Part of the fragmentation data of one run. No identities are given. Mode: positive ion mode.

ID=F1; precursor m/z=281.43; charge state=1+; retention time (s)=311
M/Z | Int.
:--- | :---
238.22 | 100
210.32 | 55
159.23 | 40
166.29 | 24
242.38 | 20
182.30 | 17
196.29 | 17
251.39 | 17
108.19 | 17
205.29 | 16
266.36 | 16
150.24 | 15
239.23 | 14
105.17 | 14
177.27 | 14
266.40 | 14
178.26 | 14
168.27 | 13
$$$$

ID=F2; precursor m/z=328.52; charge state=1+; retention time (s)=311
M/Z | Int.
:--- | :---
117.17 | 100
89.15 | 25
311.48 | 23
59.11 | 21
328.46 | 19
133.22 | 14
328.54 | 8
328.52 | 7
161.24 | 6
177.29 | 6
328.50 | 5
$$$$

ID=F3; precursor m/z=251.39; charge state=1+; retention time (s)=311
M/Z | Int.
:--- | :---
120.20 | 100
180.28 | 91
251.42 | 46
233.40 | 28
251.39 | 25
251.34 | 16
205.37 | 13
59.11 | 12
191.31 | 10
163.24 | 8
219.33 | 7
121.18 | 6
173.54 | 5
233.36 | 5
205.29 | 4
234.34 | 4
$$$$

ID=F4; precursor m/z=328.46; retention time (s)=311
M/Z | Int.
:--- | :---
117.17 | 100
311.48 | 27
89.15 | 24
59.11 | 19
328.46 | 18
133.22 | 13
328.52 | 10
328.54 | 9
328.50 | 8
161.24 | 7
177.29 | 6
293.43 | 6
275.40 | 4
$$$$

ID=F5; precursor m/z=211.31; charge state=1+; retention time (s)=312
M/Z | Int.
:--- | :---
165.25 | 100
193.28 | 52
147.23 | 37
151.23 | 26
111.15 | 24
95.14 | 21
119.20 | 19
83.13 | 19
211.31 | 19
55.07 | 18
105.17 | 16
109.17 | 14
137.23 | 13
91.14 | 13
123.20 | 12
183.28 | 12
175.25 | 9
$$$$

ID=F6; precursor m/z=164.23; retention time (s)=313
M/Z | Int.
:--- | :---
164.23 | 100
136.21 | 44
118.18 | 30
164.31 | 29
100.12 | 26
164.27 | 25
123.18 | 17
91.14 | 16
117.17 | 12
108.19 | 8
80.13 | 5
146.85 | 4
82.10 | 4
123.20 | 4
121.21 | 4
146.86 | 4
122.18 | 4
52.87 | 4
135.24 | 3
64.56 | 3
163.91 | 3
60.01 | 3
76.00 | 3
67.92 | 3
$$$$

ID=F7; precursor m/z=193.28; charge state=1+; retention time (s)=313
M/Z | Int.
:--- | :---
59.11 | 100
193.28 | 81
165.25 | 40
193.29 | 33
147.23 | 30
173.54 | 27
193.32 | 27
108.07 | 23
193.37 | 21
105.17 | 21
133.20 | 20
119.20 | 18
95.14 | 17
173.55 | 15
175.25 | 15
193.31 | 13
91.14 | 13
193.24 | 13
129.15 | 13
55.07 | 7
152.10 | 5
101.13 | 4
162.17 | 4
$$$$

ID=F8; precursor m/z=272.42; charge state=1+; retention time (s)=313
M/Z | Int.
:--- | :---
175.26 | 100
257.38 | 46
86.18 | 35
146.26 | 29
114.20 | 21
231.34 | 15
115.21 | 14
84.13 | 13
257.36 | 9
99.14 | 8
239.33 | 8
113.17 | 7
242.40 | 7
239.36 | 6
179.25 | 6
111.15 | 6
$$$$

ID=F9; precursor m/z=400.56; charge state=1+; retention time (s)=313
M/Z | Int.
:--- | :---
365.49 | 100
383.51 | 79
347.46 | 56
319.43 | 51
337.46 | 48
400.61 | 47
347.49 | 31
305.40 | 31
365.52 | 28
400.56 | 27
383.48 | 26
301.41 | 26
259.35 | 25
366.49 | 25
365.45 | 24
291.41 | 23
273.38 | 22
319.40 | 14
$$$$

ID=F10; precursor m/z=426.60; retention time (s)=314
M/Z | Int.
:--- | :---
391.53 | 100
409.56 | 78
373.50 | 65
426.60 | 64
426.64 | 46
391.49 | 45
426.56 | 44
345.48 | 41
409.52 | 38
363.47 | 32
408.53 | 32
392.53 | 30
327.45 | 29
345.44 | 29
408.57 | 27
410.56 | 26
331.41 | 21
377.46 | 21
373.46 | 18
426.67 | 17
359.43 | 12
313.38 | 12
$$$$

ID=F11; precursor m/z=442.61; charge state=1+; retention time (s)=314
M/Z | Int.
:--- | :---
407.54 | 100
425.57 | 64
389.51 | 54
442.61 | 50
361.49 | 46
379.51 | 35
407.50 | 26
343.46 | 25
389.54 | 25
407.57 | 24
347.46 | 23
393.51 | 22
408.54 | 22
375.48 | 21
329.43 | 20
371.48 | 20
315.43 | 20
389.47 | 10
$$$$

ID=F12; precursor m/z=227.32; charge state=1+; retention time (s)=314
M/Z | Int.
:--- | :---
167.24 | 100
107.16 | 91
153.21 | 34
139.21 | 6
$$$$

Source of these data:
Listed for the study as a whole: Synechococcus, environmental samples
MS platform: Orbitrap ID-X
Study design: Interlaboratory comparison of LC-MS analysis of marine dissolved organic matter and algal extracts. Samples include algal extracts (A), a mixture (M), and dilutions/mixtures thereof, with blanks and QC mixes measured in triplicate in positive mode.
Extract: PPL solid-phase extraction
Method: Orbitrap ID-X, positive mode, MS2
Title: DOM Interlab-LCMS 2021 - lab13
Tags: DOM, Interlab study
